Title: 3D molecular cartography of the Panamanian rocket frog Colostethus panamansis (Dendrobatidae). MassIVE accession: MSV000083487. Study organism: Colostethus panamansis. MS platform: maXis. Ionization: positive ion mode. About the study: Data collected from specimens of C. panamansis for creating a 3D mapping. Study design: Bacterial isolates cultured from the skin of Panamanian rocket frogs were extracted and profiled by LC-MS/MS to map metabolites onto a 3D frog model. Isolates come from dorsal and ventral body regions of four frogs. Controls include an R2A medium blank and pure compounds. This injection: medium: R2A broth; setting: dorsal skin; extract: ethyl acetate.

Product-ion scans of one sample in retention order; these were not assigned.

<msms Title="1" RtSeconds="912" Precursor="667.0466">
<mz>393.9722 396.9730 490.9258 539.9961 558.0181 621.9221 621.9625 622.0263 622.3197 623.0203</mz>
<h>40 46 52 109 47 52 97 999 48 198</h>
</msms>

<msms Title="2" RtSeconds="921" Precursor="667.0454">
<mz>153.0582 289.9499 538.7468 540.0086 558.0005 602.0283 622.0253 623.0458</mz>
<h>43 54 42 129 40 56 999 136</h>
</msms>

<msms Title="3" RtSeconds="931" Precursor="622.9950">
<mz>269.9355 287.9445 289.9427 290.9256 291.9354 329.9534 331.9518 351.9568 353.9529 373.9570 393.9669 395.9664 413.9738 415.9667 455.9867 457.9810 475.9896 477.9858 478.9894 540.0035 541.0076 558.0134</mz>
<h>75 63 81 50 61 50 174 74 66 46 254 74 130 159 181 85 254 399 59 999 139 339</h>
</msms>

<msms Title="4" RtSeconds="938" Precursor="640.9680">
<mz>181.1645 237.0500 300.0012 315.8955 414.4872 434.8969 500.6832 509.7827 515.8209 533.9207 535.2000 548.6900 561.6685 564.7369 582.0039 600.6850 602.0147 606.8104 620.1397 624.0975 637.9611 638.7173</mz>
<h>289 421 629 459 395 357 336 353 544 289 323 391 353 383 476 298 999 327 289 378 404 349</h>
</msms>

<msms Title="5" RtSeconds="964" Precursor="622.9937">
<mz>125.9908 289.9420 290.9256 309.9504 329.9567 331.9528 333.9527 351.9597 353.9559 393.9713 395.9670 413.9772 415.9741 455.9887 457.9827 475.9935 477.9881 478.9890 540.0064 541.0099 558.0160</mz>
<h>48 69 52 53 57 124 55 101 46 226 45 145 135 223 56 215 378 51 999 109 330</h>
</msms>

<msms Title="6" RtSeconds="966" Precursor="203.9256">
<mz>97.9899 130.0649 132.9042 139.9154 149.9140 150.9341 150.9575 158.9311 160.9155 166.9439 167.9174 167.9562 168.9192 174.9836 177.9144 178.9191 179.9622 180.9597 182.9592 183.9303 184.9473 184.9802 185.0405 185.9299 186.9326 187.9329</mz>
<h>312 375 430 320 396 316 371 283 493 784 877 316 679 455 447 401 375 337 312 371 371 422 287 999 443 371</h>
</msms>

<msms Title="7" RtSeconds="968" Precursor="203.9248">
<mz>117.9786 123.0018 127.8801 130.0731 144.9783 147.0638 148.9291 148.9558 149.9061 150.9146 153.0029 158.9318 166.9402 167.9151 168.9268 169.9102 177.9140 179.9216 180.9275 182.8998 184.9554 185.9287 186.0632 186.9279 187.9505 200.9207 201.9460</mz>
<h>177 154 195 193 195 170 210 231 353 237 212 177 476 999 569 172 245 156 152 145 415 505 172 260 170 168 289</h>
</msms>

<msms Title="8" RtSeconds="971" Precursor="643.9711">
<mz>199.0282 319.9936 340.8082 391.6664 412.0581 420.0342 448.6904 468.7891 530.9287 540.7048 568.2308 580.9727 582.0486 602.0261 605.8751 622.0138</mz>
<h>350 429 429 392 361 455 350 486 528 466 440 403 518 999 377 455</h>
</msms>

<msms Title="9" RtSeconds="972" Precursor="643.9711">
<mz>162.9998 378.7960 380.3336 382.8704 406.8626 419.1152 443.1642 472.7584 502.1013 508.2697 521.7496 523.7237 533.9576 543.2625 602.0145 603.0250 622.0396</mz>
<h>583 577 516 610 463 724 590 496 489 872 590 536 496 711 999 671 677</h>
</msms>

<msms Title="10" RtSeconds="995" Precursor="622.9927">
<mz>125.9911 269.9337 289.9428 290.9278 291.9372 331.9527 351.9611 353.9542 373.9639 393.9702 395.9655 413.9753 415.9728 455.9880 457.9838 475.9933 477.9885 478.9883 540.0063 541.0084 558.0163</mz>
<h>42 43 78 41 45 120 82 57 42 228 48 148 131 188 67 233 378 40 999 119 312</h>
</msms>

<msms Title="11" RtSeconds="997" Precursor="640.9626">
<mz>339.0094 395.9515 453.7452 529.8329 538.0089 562.0104 602.0255 603.0215 606.6332</mz>
<h>271 233 327 289 327 348 999 435 359</h>
</msms>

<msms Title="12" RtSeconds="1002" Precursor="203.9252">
<mz>105.0701 137.0978 147.9107 148.0438 148.9371 149.9042 150.9085 152.8726 166.9295 167.9165 168.9274 169.9102 181.9468 184.9599 185.9257 186.9303 187.9275 191.8960 194.9006</mz>
<h>379 391 288 300 494 880 584 300 324 999 710 482 268 395 888 399 276 288 352</h>
</msms>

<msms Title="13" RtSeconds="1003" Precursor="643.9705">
<mz>274.0987 391.8507 475.7512 515.7238 523.8198 540.0148 541.5985 602.0236</mz>
<h>190 185 159 163 187 163 168 999</h>
</msms>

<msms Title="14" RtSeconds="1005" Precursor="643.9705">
<mz>441.8923 473.0091 483.9638 536.2465 541.8617 562.0162 567.7439 600.6677 602.0271</mz>
<h>414 471 420 426 448 585 409 471 999</h>
</msms>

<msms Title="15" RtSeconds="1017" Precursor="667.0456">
<mz>540.0029 622.0294 623.0300</mz>
<h>133 999 145</h>
</msms>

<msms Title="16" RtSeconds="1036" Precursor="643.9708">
<mz>97.9673 216.0749 291.0032 324.7812 396.7114 420.8463 465.3132 476.7891 511.8778 602.0149</mz>
<h>633 500 485 774 528 619 731 605 563 999</h>
</msms>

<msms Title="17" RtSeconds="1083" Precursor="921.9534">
<mz>195.1019 283.1887 299.9025 440.0430 453.9638 455.2294 519.0759 540.8889 565.9576 593.2139 622.0356 643.9954 768.5883 771.2144 790.0004 791.0025</mz>
<h>249 267 393 238 347 347 470 284 242 337 999 498 249 287 368 375</h>
</msms>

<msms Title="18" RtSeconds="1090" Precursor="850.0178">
<mz>165.0583 213.0859 229.0510 230.0475 241.0902 256.8175 339.1376 397.0736 414.9113 428.1354 438.9394 499.8174 522.5612 524.8211 531.6110 549.9614 560.7988 642.9349 644.0143 645.0051 653.1235 766.7184 768.9288 784.0105 808.0020 809.0075</mz>
<h>61 54 999 144 61 74 76 62 53 54 63 54 80 72 66 52 57 76 638 73 67 52 63 55 54 64</h>
</msms>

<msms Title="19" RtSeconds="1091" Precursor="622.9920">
<mz>269.9369 274.9331 287.9448 289.9423 290.9272 291.9353 329.9581 331.9532 351.9592 353.9550 373.9654 393.9709 395.9628 413.9766 415.9712 455.9881 457.9835 475.9939 477.9892 478.9870 540.0061 541.0096 558.0173 559.0151</mz>
<h>50 48 50 57 46 41 50 151 88 62 46 256 43 149 148 191 69 213 427 63 999 115 377 40</h>
</msms>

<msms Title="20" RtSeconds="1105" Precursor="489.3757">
<mz>111.9306 159.0520 162.0941 184.8655 185.0980 226.1238 229.1427 258.9230 265.1429 265.1906 281.0080 287.0856 303.1163 305.2118 352.1167 358.1728 375.2538 402.3322 431.2760 433.2019 442.2171 442.3487 444.3510 445.3413 446.3454</mz>
<h>50 49 51 54 43 43 49 44 40 74 40 43 53 49 58 46 40 42 41 47 40 58 999 132 147</h>
</msms>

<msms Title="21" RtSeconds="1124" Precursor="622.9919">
<mz>287.9465 289.9424 291.9365 311.9456 329.9535 331.9536 333.9470 351.9565 352.9420 353.9561 373.9624 393.9704 413.9758 415.9705 455.9870 457.9840 475.9911 477.9895 540.0071 541.0065 558.0185</mz>
<h>56 79 73 59 46 118 52 83 43 63 50 222 149 140 177 41 233 392 999 110 356</h>
</msms>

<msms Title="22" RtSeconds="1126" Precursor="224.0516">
<mz>135.0818 157.0567 161.1209 178.9494 191.0016 196.9799 207.0412 209.0070 210.0119 211.0131</mz>
<h>371 275 442 239 999 289 325 378 392 253</h>
</msms>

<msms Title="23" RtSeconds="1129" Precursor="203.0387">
<mz>104.9616 115.0566 121.1003 125.0034 126.0135 130.0674 133.9747 136.0520 148.0179 153.9660 164.0800 171.0264 184.0338 185.0431 186.0489 187.0520 188.0543</mz>
<h>54 46 45 70 57 50 76 52 62 71 55 90 44 917 999 190 84</h>
</msms>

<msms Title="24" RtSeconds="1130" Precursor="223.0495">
<mz>96.9945 116.9642 125.0807 149.0957 151.0746 156.9822 172.0473 184.0268 190.9932 207.0318 208.0310 209.0106 216.9778</mz>
<h>170 142 284 110 113 124 124 132 134 628 280 999 110</h>
</msms>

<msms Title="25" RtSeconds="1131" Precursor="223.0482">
<mz>123.0413 124.0950 130.9765 148.9587 165.1103 169.0344 177.9591 180.9635 190.9995 191.9975 193.0002 207.0316 209.0101 210.0148 210.1067 210.9983</mz>
<h>126 133 107 110 115 290 107 150 394 108 129 561 999 315 108 105</h>
</msms>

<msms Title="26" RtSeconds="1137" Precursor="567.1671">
<mz>123.0421 129.9874 132.9879 173.0755 185.1495 209.1109 237.1068 244.0211 275.0429 276.1437 282.0221 282.2750 293.1628 299.3060 301.0227 307.1131 309.1583 309.3239 310.3083 327.3365 377.3141 405.3700 431.2033 477.2127 478.2115 521.2752 550.1482 565.2759</mz>
<h>279 180 208 231 218 183 166 151 187 187 193 537 155 149 200 227 151 206 999 598 197 151 162 947 220 174 166 189</h>
</msms>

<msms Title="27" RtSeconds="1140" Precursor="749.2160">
<mz>123.0417 125.0585 135.0704 137.0562 137.0733 197.0800 210.1234 265.1039 327.2878 355.1333 381.0418 417.9965 457.2316 473.0978 511.1542 517.4274 524.1693 540.0115 541.8701 563.2582 565.2554 566.2285 570.2732 633.3912 659.2742 692.0466 697.8765 747.0159</mz>
<h>380 413 389 446 483 507 408 591 422 389 418 554 366 394 474 469 413 521 422 422 399 413 413 418 999 465 371 493</h>
</msms>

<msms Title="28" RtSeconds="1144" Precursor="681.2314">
<mz>123.0388 143.0688 149.0560 173.1295 174.0513 181.1248 237.1506 287.1463 288.1586 321.2478 324.1242 328.3530 351.2544 355.2393 371.2982 399.1774 399.2027 493.1728 543.4772 545.2682 547.3259 567.2720 589.2567 589.3241 590.2815 591.2753 635.2667 637.3013</mz>
<h>226 159 153 170 147 145 160 147 240 194 216 159 200 220 182 155 151 166 151 295 149 147 236 149 176 999 810 214</h>
</msms>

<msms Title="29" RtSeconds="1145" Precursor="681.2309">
<mz>99.0424 101.0612 121.0596 123.0429 125.0577 137.0567 139.0365 173.0850 195.0894 215.0341 219.0965 247.1977 267.0767 277.1885 292.2035 309.1412 335.1488 347.2213 355.1313 465.2029 522.2943 534.1226 591.2769 592.2833 593.2803 635.2659 636.2559 637.2784</mz>
<h>197 189 243 166 162 314 197 166 216 164 170 299 191 243 168 197 179 222 216 214 187 168 999 301 227 401 293 326</h>
</msms>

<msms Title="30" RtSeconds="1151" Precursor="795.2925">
<mz>137.0997 141.0904 173.0821 185.0568 221.1181 230.0470 253.1057 254.9697 277.1009 279.1217 288.1530 297.1014 311.1375 318.1426 367.2219 401.2149 433.1794 446.1429 475.1564 491.2654 507.2771 523.3010 541.2700 705.3449 706.3561 707.3509 749.3310 791.4055</mz>
<h>333 229 327 276 223 363 223 425 226 235 262 291 238 265 229 312 271 235 226 229 235 268 238 999 297 226 497 232</h>
</msms>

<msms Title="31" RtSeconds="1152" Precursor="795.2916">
<mz>121.0618 138.0667 150.1072 195.0908 219.0878 229.0243 279.2452 304.0152 304.9823 306.1318 309.1661 351.7842 377.8371 379.1838 431.1863 446.2230 453.1967 456.0738 503.3127 520.1184 560.0858 571.2719 705.3314 705.7023 743.1230 749.3275 750.3345 750.3903</mz>
<h>660 517 625 470 607 476 476 470 660 517 428 476 773 476 559 440 476 440 535 512 476 613 696 505 470 999 613 476</h>
</msms>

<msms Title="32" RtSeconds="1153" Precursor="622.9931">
<mz>206.9710 289.9455 290.9257 329.9584 331.9536 349.9610 351.9563 352.9406 354.9447 373.9630 393.9704 395.9657 413.9793 415.9696 455.9866 457.9790 475.9943 477.9868 478.9841 540.0062 541.0117 558.0167</mz>
<h>49 65 54 53 162 42 93 71 46 60 277 45 182 101 237 85 246 387 51 999 139 337</h>
</msms>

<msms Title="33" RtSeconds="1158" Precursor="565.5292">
<mz>109.1008 140.9585 183.0972 209.0819 241.1048 271.2537 281.2888 282.2791 283.2819 299.0034 299.3065 309.3247 310.2498 310.3082 311.3072 312.3337 321.0630 327.3396 328.3366 370.9940 383.1545 399.1669 399.2917 404.1331 443.2765 448.9884 517.2777 528.4040</mz>
<h>85 59 59 72 61 76 186 516 189 75 164 214 69 999 145 83 62 227 57 60 59 60 57 60 76 68 61 60</h>
</msms>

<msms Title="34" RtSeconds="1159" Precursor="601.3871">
<mz>107.0858 111.0698 151.0754 177.0948 182.0499 183.0575 210.1239 211.1005 213.1483 240.2709 250.1102 251.1110 283.0220 290.1460 312.1557 317.2844 320.2298 331.1776 335.2862 349.1974 369.1536 371.2234 384.2057 399.2465 533.3650 534.3627 571.2559 599.2023</mz>
<h>74 75 85 69 999 129 67 69 84 63 170 128 94 66 72 75 60 60 74 59 90 67 71 66 419 178 59 68</h>
</msms>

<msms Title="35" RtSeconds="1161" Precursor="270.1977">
<mz>98.0559 99.0461 112.1156 123.1022 126.0909 140.1090 144.0855 149.0855 152.1097 156.0675 166.1233 167.0526 167.1171 168.0978 169.1044 194.0899 195.0267 207.1466 212.1139 223.1440 224.8982 225.1221 225.1596 226.1417 226.1674 228.1270</mz>
<h>55 66 54 50 102 140 55 50 74 77 71 79 93 77 55 72 85 166 50 51 65 58 999 150 113 61</h>
</msms>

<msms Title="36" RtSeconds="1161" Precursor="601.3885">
<mz>111.1137 123.0409 123.0878 123.1123 161.0621 171.1438 182.0497 183.0522 225.1606 250.1119 251.1186 271.2017 281.2515 288.9972 295.2297 301.1848 305.2447 323.0402 325.2378 333.2069 335.2958 336.9812 402.1222 516.3389 530.4644 533.3627 534.3551 544.4459</mz>
<h>70 62 69 57 59 64 999 154 55 286 54 52 54 57 62 55 61 62 54 97 100 53 53 153 55 290 82 63</h>
</msms>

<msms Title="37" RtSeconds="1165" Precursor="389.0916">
<mz>124.1184 131.0174 132.9875 149.0501 150.0341 167.0536 169.0523 191.1148 202.0373 207.0342 223.0675 225.0426 226.9977 227.0292 229.0235 234.0133 247.0009 262.0731 281.0346 283.0331 299.0605 300.0573 301.0506 328.1265 329.1820 387.1956 387.2308 387.2729</mz>
<h>66 66 66 62 60 133 57 73 60 142 340 999 66 77 55 66 54 67 85 117 283 87 75 70 57 62 76 80</h>
</msms>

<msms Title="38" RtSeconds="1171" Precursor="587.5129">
<mz>125.9942 137.0543 153.0846 162.0449 167.0636 171.1644 202.0989 209.0562 239.0876 269.2742 270.9769 277.1823 279.1264 283.1184 305.2328 309.1401 316.0930 322.3212 353.0085 355.1365 372.2145 380.1287 487.0574 518.9916 531.4728 553.3817 558.0157 585.3231</mz>
<h>575 623 698 588 588 773 794 616 540 568 616 513 575 554 944 602 643 794 999 588 513 657 575 739 616 575 862 616</h>
</msms>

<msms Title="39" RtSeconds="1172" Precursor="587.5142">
<mz>109.0353 111.1169 113.0543 132.9881 133.0945 152.1011 173.1354 181.0654 183.1372 198.0861 218.9429 219.1368 223.0927 231.1143 241.1365 285.1301 293.2367 299.1905 322.3273 323.1570 339.1398 353.2129 402.2320 406.2314 411.0298 517.1597 544.2862 585.0878</mz>
<h>796 731 897 712 758 722 740 851 870 999 897 814 777 712 916 851 749 712 703 796 916 749 703 675 832 758 740 805</h>
</msms>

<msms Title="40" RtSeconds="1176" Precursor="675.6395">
<mz>111.1196 114.0946 123.1172 135.1165 142.1257 153.1243 167.1432 240.2370 268.2614 303.3027 321.3170 322.3150 338.3392 339.3426 340.3554</mz>
<h>68 53 58 81 70 45 42 43 58 180 333 71 999 254 48</h>
</msms>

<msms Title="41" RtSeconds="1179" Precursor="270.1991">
<mz>95.0904 98.0578 126.0903 140.1048 141.1086 149.1135 150.0900 167.1149 168.1007 169.1081 170.0947 179.1218 181.1321 207.1501 209.1517 224.1245 225.1599 226.1413 226.1646 227.1621</mz>
<h>85 72 122 172 42 85 74 116 307 117 100 69 45 169 41 82 999 78 138 55</h>
</msms>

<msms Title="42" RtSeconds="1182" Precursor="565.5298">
<mz>229.0513 281.2965 282.2799 283.2824 299.3066 309.3263 310.3087 311.3133 327.3378</mz>
<h>79 135 999 169 197 196 986 186 132</h>
</msms>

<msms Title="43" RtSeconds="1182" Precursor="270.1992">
<mz>98.0620 126.0935 140.1051 149.1374 150.1098 167.1226 168.1007 169.0983 179.0995 179.1172 207.1469 210.1071 223.1393 225.0699 225.1595 226.1436 226.1634 228.1085</mz>
<h>62 81 124 40 58 159 494 99 41 42 171 51 62 46 999 151 108 66</h>
</msms>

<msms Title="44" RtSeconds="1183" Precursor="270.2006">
<mz>95.0886 98.0591 98.1037 126.0890 140.1051 162.1313 167.1152 168.1017 169.0445 169.0855 170.1084 179.1112 190.1239 207.1512 208.1519 225.1584 226.1052 226.1419 227.1600 229.1382 230.1363</mz>
<h>56 113 57 41 146 46 215 233 45 109 40 45 46 265 54 999 51 230 50 40 55</h>
</msms>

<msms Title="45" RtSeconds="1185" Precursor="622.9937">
<mz>191.9600 245.9354 248.9789 269.9398 274.9306 289.9423 291.9391 292.9203 329.9591 331.9539 351.9576 353.9555 393.9705 395.9648 411.9742 413.9784 415.9717 455.9879 475.9924 477.9887 478.9825 540.0034 541.0157 558.0178 559.0159</mz>
<h>46 64 52 54 51 72 52 53 46 151 113 97 218 62 47 146 104 191 235 437 64 999 107 382 62</h>
</msms>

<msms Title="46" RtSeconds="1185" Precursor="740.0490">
<mz>115.0779 123.0415 151.0696 176.9877 185.0774 199.0485 209.0766 209.2057 213.0916 215.0839 221.1180 242.1372 296.1520 337.1157 350.1794 381.2900 421.1783 425.1267 425.2194 494.3629 533.0242 535.2604 537.3812 554.0127 588.4979 598.2966 674.7390 737.4506</mz>
<h>285 303 233 252 376 224 306 201 233 294 609 999 275 210 266 212 217 203 247 250 217 217 271 289 348 348 254 390</h>
</msms>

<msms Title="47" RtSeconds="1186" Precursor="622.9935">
<mz>267.9403 287.9479 288.9266 289.9438 291.9342 311.9437 329.9589 331.9489 351.9618 353.9523 371.9626 373.9615 393.9688 396.9513 413.9778 415.9710 416.9530 455.9858 457.9900 475.9946 476.9973 477.9883 478.9846 540.0052 541.0074 558.0162 559.0125</mz>
<h>55 53 40 50 65 41 53 130 107 77 40 48 231 44 128 140 52 211 59 201 51 417 72 999 123 343 59</h>
</msms>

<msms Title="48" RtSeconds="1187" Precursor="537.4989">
<mz>123.0407 124.1173 145.1334 149.1305 175.0416 177.0838 190.0797 195.0978 205.1270 226.0400 250.1138 278.1090 281.2979 282.2332 282.2789 283.0317 283.2843 284.2847 284.9825 285.0478 299.3088 310.3033 356.0712 457.1012 461.2732 476.4142 535.3239 535.4373</mz>
<h>56 51 46 48 58 47 46 63 47 46 49 48 170 46 999 83 50 48 59 48 257 95 70 47 55 46 55 47</h>
</msms>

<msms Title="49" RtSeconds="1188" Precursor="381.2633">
<mz>111.0454 126.0910 153.1109 157.1354 164.1438 166.0933 175.0362 179.0907 180.0997 182.1183 206.1184 212.0923 226.1250 234.1096 235.1262 236.1233 265.1674 266.1497 291.1723 292.1755 317.1398 322.2089 323.1524 336.1479 336.2272 337.2305 343.2188 379.2458</mz>
<h>100 318 96 105 96 121 123 96 253 129 120 95 101 420 137 241 105 99 966 102 93 95 241 112 999 430 171 119</h>
</msms>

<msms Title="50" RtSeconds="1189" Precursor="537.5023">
<mz>167.0535 193.0841 203.0208 211.0909 281.2952 282.2794 283.0280 283.2756 284.2900 285.0486 293.1367 299.3048 300.3087 303.0447 310.3181 390.2928 535.3156</mz>
<h>47 43 44 44 96 999 169 151 44 67 46 139 49 55 63 40 58</h>
</msms>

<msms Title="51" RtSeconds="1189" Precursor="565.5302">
<mz>281.2950 282.2777 283.2828 299.3052 300.3083 309.3244 310.3097 311.3143 327.3377</mz>
<h>159 877 188 184 40 113 999 185 190</h>
</msms>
